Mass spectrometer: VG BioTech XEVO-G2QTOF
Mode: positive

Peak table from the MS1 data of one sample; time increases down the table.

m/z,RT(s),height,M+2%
258.112,71,3.8e2,-
184.980,72,4.9e2,-
189.958,72,4.5e2,-
157.014,72,5.5e2,-
229.976,72,5.5e2,-
322.975,73,4.7e2,-
130.087,73,4.5e2,-
157.016,74,3.6e2,-
119.090,74,7.6e2,-
229.977,74,5.2e2,-
277.978,74,3.5e2,-
344.085,75,3.8e2,-
135.946,76,3.9e2,-
143.954,76,3.8e2,-
189.955,76,4.2e2,-
130.968,76,5.0e2,-
175.027,77,3.6e2,-
169.036,77,4.3e2,-
143.958,77,4.0e2,-
175.024,77,4.3e2,-
159.964,77,3.7e2,-
381.080,77,4.0e2,-
186.958,78,6.3e2,-
143.962,78,3.4e2,-
143.959,78,4.7e2,-
130.087,79,7.9e2,-
196.046,79,6.1e2,-
169.038,80,3.6e2,-
143.956,80,4.1e2,-
184.984,80,4.1e2,-
145.929,80,3.5e2,-
135.946,80,4.2e2,-
309.094,80,5.1e2,-
186.960,81,5.4e2,-
309.098,81,4.4e2,-
186.955,82,5.0e2,-
477.958,82,4.1e2,-
143.960,82,4.6e2,-
118.033,83,6.6e2,-
162.023,83,4.4e2,-
344.084,83,7.7e2,-
396.995,83,4.4e2,-
130.966,84,6.8e2,-
309.095,84,8.3e2,-
233.059,84,5.2e2,-
186.958,84,6.4e2,-
118.086,85,4.1e2,-
182.986,86,3.4e2,-
310.092,86,3.7e2,-
233.063,87,4.0e2,-
231.097,87,3.8e2,-
309.092,87,4.3e2,-
169.037,88,7.0e2,-
163.940,88,4.2e2,-
186.958,88,7.6e2,-
104.055,88,5.4e2,-
182.987,89,4.4e2,-
104.052,89,4.0e2,-
177.044,89,3.4e2,-
184.985,90,3.6e2,-
145.931,90,3.8e2,-
158.004,90,3.5e2,-
310.090,91,5.3e2,-
135.947,91,6.3e2,-
143.960,91,5.2e2,-
130.967,92,8.0e2,-
133.031,92,3.6e2,-
231.100,94,4.2e2,-
145.931,94,3.6e2,-
186.957,96,8.8e2,-
411.012,96,6.1e2,-
143.960,96,6.0e2,-
163.941,97,4.6e2,-
197.048,97,4.2e2,-
491.976,97,3.8e2,-
182.987,98,4.6e2,-
117.937,98,4.0e2,-
135.946,99,5.4e2,-
128.952,99,8.4e2,-
197.049,99,3.9e2,-
163.941,100,4.3e2,-
411.011,100,6.9e2,-
146.061,100,3.8e2,-
163.940,100,3.8e2,-
96.962,100,3.7e2,-
143.961,100,5.0e2,-
198.045,101,4.3e2,-
290.136,101,3.5e2,-
163.942,102,3.8e2,-
184.986,102,3.4e2,-
143.959,102,5.5e2,-
97.970,103,4.1e2,-
145.931,103,3.6e2,-
182.987,103,3.8e2,-
491.972,103,5.4e2,-
412.018,104,5.9e2,-
133.014,104,3.4e2,-
361.103,105,4.2e2,-
133.033,105,8.1e2,-
118.070,105,5.4e2,-
178.038,105,4.3e2,-
333.146,105,3.5e2,-
438.055,105,6.0e2,-
875.096,105,4.1e2,-
928.014,105,7.8e2,-
98.061,105,7.2e2,-
476.006,105,5.0e2,-
117.037,105,4.5e2,-
87.027,105,8.2e2,-
129.061,105,7.5e2,-
795.174,105,3.5e2,-
396.054,105,6.6e2,-
161.093,105,4.7e2,-
291.138,105,3.9e2,-
930.021,105,3.4e2,-
276.004,105,5.4e2,-
797.140,105,4.4e2,-
249.966,106,6.0e2,-
130.050,106,5.3e2,-
930.006,106,3.4e2,-
308.090,106,4.8e2,-
312.131,106,5.0e2,-
252.987,106,3.7e2,-
285.938,106,5.2e2,-
928.025,106,3.5e2,-
298.014,106,4.6e2,-
285.942,106,4.3e2,-
312.128,106,4.0e2,-
438.062,106,4.0e2,-
117.019,107,5.3e2,-
171.147,107,3.6e2,-
252.990,107,5.9e2,-
279.094,107,3.9e2,-
261.091,107,3.6e2,-
241.155,107,6.0e2,-
292.023,107,4.0e2,-
227.102,107,4.0e2,-
312.128,108,3.9e2,-
145.049,108,3.6e2,-
214.127,108,8.5e2,-
303.948,108,4.4e2,-
619.132,108,6.4e2,-
166.071,108,4.8e2,-
186.957,108,4.3e2,-
197.052,108,3.6e2,-
186.960,109,7.2e2,-
331.985,109,3.9e2,-
471.111,109,4.6e2,-
291.105,110,6.0e2,-
379.033,110,5.2e2,-
450.199,110,3.6e2,-
471.120,110,5.9e2,-
241.157,110,5.3e2,-
309.028,110,4.4e2,-
85.030,110,6.3e2,-
378.024,110,5.0e2,-
166.075,110,7.7e2,-
163.061,110,4.1e2,-
111.021,110,4.1e2,-
97.029,110,3.7e2,-
424.067,110,8.0e2,-
241.156,110,6.1e2,-
332.127,110,5.3e2,-
314.178,110,5.0e2,-
307.081,110,3.6e2,-
471.115,110,6.0e2,-
228.075,110,4.6e2,-
257.000,111,4.6e2,-
256.964,111,5.3e2,-
111.022,111,3.8e2,-
221.093,111,3.6e2,-
175.088,111,3.5e2,-
211.965,111,5.7e2,-
214.130,112,4.2e2,-
158.004,112,3.4e2,-
214.127,112,3.4e2,-
256.965,113,4.0e2,-
447.203,113,5.3e2,-
134.107,113,4.5e2,-
569.152,113,3.6e2,-
228.973,115,3.4e2,-
96.960,115,3.8e2,-
89.507,115,3.7e2,-
182.985,115,5.4e2,-
152.057,115,3.9e2,-
171.992,116,3.8e2,-
112.019,116,3.6e2,-
137.064,116,8.1e2,-
110.020,116,3.7e2,-
299.117,117,4.6e2,-
211.065,117,3.4e2,-
111.020,118,5.1e2,-
372.119,118,6.8e2,-
112.019,120,3.4e2,-
110.021,120,6.4e2,-
140.035,120,4.0e2,-
229.156,121,4.9e2,-
229.155,121,5.4e2,-
169.978,121,4.7e2,-
96.962,121,3.9e2,-
89.508,121,3.6e2,-
342.141,121,4.2e2,-
171.994,121,3.4e2,-
158.004,122,4.7e2,-
195.068,123,8.1e2,-
113.964,123,7.8e2,-
171.993,123,3.7e2,-
149.065,123,3.7e2,-
154.990,124,3.5e2,-
203.081,124,4.1e2,-
154.991,124,4.0e2,-
275.110,124,8.7e2,-
203.084,124,5.4e2,-
306.040,125,4.7e2,-
233.982,127,5.0e2,-
156.965,127,3.4e2,-
144.067,127,3.9e2,-
171.994,128,5.0e2,-
169.977,128,4.7e2,-
111.018,128,6.0e2,-
86.098,129,4.1e2,-
169.980,130,4.4e2,-
116.069,130,6.3e2,-
169.976,130,3.5e2,-
184.985,131,4.7e2,-
286.140,132,4.4e2,-
154.992,132,3.7e2,-
286.142,133,4.3e2,-
158.003,133,5.8e2,-
89.510,133,3.8e2,-
128.952,134,8.3e2,-
171.993,134,4.0e2,-
169.979,134,5.2e2,-
89.506,134,4.9e2,-
112.019,134,4.0e2,-
146.065,135,4.2e2,-
182.986,136,8.2e2,-
158.003,136,5.6e2,-
132.103,136,4.9e2,-
110.021,136,8.5e2,-
158.006,137,6.1e2,-
156.967,137,4.3e2,-
182.987,137,6.2e2,-
110.021,138,8.2e2,-
171.994,138,4.5e2,-
169.978,138,3.9e2,-
275.113,138,8.4e2,-
89.509,138,3.9e2,-
159.964,139,3.5e2,-
96.962,139,5.8e2,-
122.089,139,5.4e2,-
418.206,139,3.6e2,-
132.053,140,8.7e2,-
549.158,140,4.8e2,-
148.077,140,5.0e2,-
190.087,140,8.0e2,-
369.132,140,6.4e2,-
178.053,141,4.1e2,-
195.124,141,4.3e2,-
302.126,141,4.9e2,-
369.135,141,3.7e2,-
89.508,142,3.8e2,-
96.962,143,4.3e2,-
89.506,143,4.0e2,-
124.041,143,4.4e2,-
159.962,144,4.2e2,-
111.021,144,8.8e2,-
196.061,144,4.6e2,-
159.965,144,3.7e2,-
384.116,144,4.2e2,-
156.967,144,3.5e2,-
158.004,144,6.4e2,-
365.195,145,4.8e2,-
96.963,145,5.4e2,-
116.071,145,6.7e2,-
112.019,145,4.1e2,-
89.509,145,3.9e2,-
169.978,145,5.2e2,-
162.056,146,7.4e2,-
365.189,146,4.0e2,-
171.993,146,4.0e2,-
110.021,146,8.3e2,-
333.065,147,3.8e2,-
342.212,147,4.7e2,-
109.026,147,4.6e2,-
89.505,147,3.5e2,-
312.128,147,5.5e2,-
348.011,147,3.8e2,-
169.981,147,3.4e2,-
317.086,147,6.0e2,-
109.030,147,4.0e2,-
116.072,147,6.9e2,-
159.964,148,4.5e2,-
335.109,148,3.4e2,-
89.508,148,3.8e2,-
146.061,148,4.4e2,-
237.035,148,4.2e2,-
202.110,148,4.2e2,-
223.055,149,5.7e2,-
319.137,150,8.4e2,-
342.209,150,5.1e2,-
184.985,150,3.7e2,-
350.068,150,4.7e2,-
206.046,151,5.7e2,-
154.992,151,4.2e2,-
89.507,152,5.5e2,-
225.075,152,3.9e2,-
240.055,152,3.6e2,-
159.963,152,3.5e2,-
182.985,152,7.5e2,-
206.048,152,3.6e2,-
112.019,153,5.3e2,-
158.082,153,7.6e2,-
156.968,154,4.6e2,-
158.083,154,6.8e2,-
169.979,154,6.2e2,-
130.009,154,3.4e2,-
110.022,155,6.8e2,-
199.060,155,5.3e2,-
96.962,155,4.9e2,-
182.986,155,8.5e2,-
112.017,156,4.8e2,-
130.067,156,4.1e2,-
159.964,156,4.3e2,-
171.994,158,5.2e2,-
96.963,158,4.1e2,-
159.961,159,3.8e2,-
154.993,159,3.5e2,-
188.110,159,7.8e2,-
158.004,159,5.5e2,-
96.962,160,4.6e2,-
89.508,160,4.5e2,-
154.992,161,3.7e2,-
112.019,161,5.5e2,-
199.990,162,3.7e2,-
261.132,162,3.7e2,-
184.985,162,3.6e2,-
199.993,162,3.6e2,-
156.967,162,4.2e2,-
113.965,163,6.8e2,-
171.152,163,4.4e2,-
199.989,163,3.7e2,-
239.149,163,8.0e2,-
285.999,163,4.1e2,-
213.038,163,5.5e2,-
169.975,163,4.9e2,-
284.993,164,5.1e2,-
166.087,164,3.4e2,-
182.988,164,5.8e2,-
112.018,164,4.3e2,-
89.509,165,4.1e2,-
159.966,165,3.8e2,-
158.004,166,5.8e2,-
199.989,167,4.7e2,-
96.964,167,3.5e2,-
89.507,167,6.2e2,-
96.961,167,5.4e2,-
112.018,167,6.0e2,-
192.069,168,3.9e2,-
258.011,168,4.6e2,-
162.057,168,3.5e2,-
333.145,169,4.2e2,-
130.066,169,8.1e2,-
170.061,169,6.5e2,-
191.082,169,3.7e2,-
207.104,169,5.6e2,-
118.066,169,4.0e2,-
307.168,169,6.1e2,-
221.091,169,5.2e2,-
203.082,169,5.0e2,-
209.096,169,5.2e2,-
162.054,169,4.5e2,-
192.067,170,7.4e2,-
529.242,170,5.1e2,-
188.040,170,6.7e2,-
96.963,170,4.2e2,-
307.173,170,3.6e2,-
116.071,171,6.9e2,-
334.038,171,3.6e2,-
112.019,172,4.9e2,-
159.965,172,3.5e2,-
155.036,173,8.6e2,-
89.508,173,5.6e2,-
137.024,173,7.8e2,-
158.006,173,3.9e2,-
199.989,174,5.5e2,-
279.137,174,4.9e2,-
339.993,174,3.9e2,-
159.964,174,3.8e2,-
113.965,174,6.3e2,-
395.015,175,4.6e2,-
169.979,175,5.0e2,-
98.513,175,4.7e2,-
324.095,175,7.5e2,-
132.048,176,7.0e2,-
395.019,176,6.4e2,-
114.037,176,4.0e2,-
342.103,176,6.1e2,-
342.107,176,5.2e2,-
169.976,176,5.3e2,-
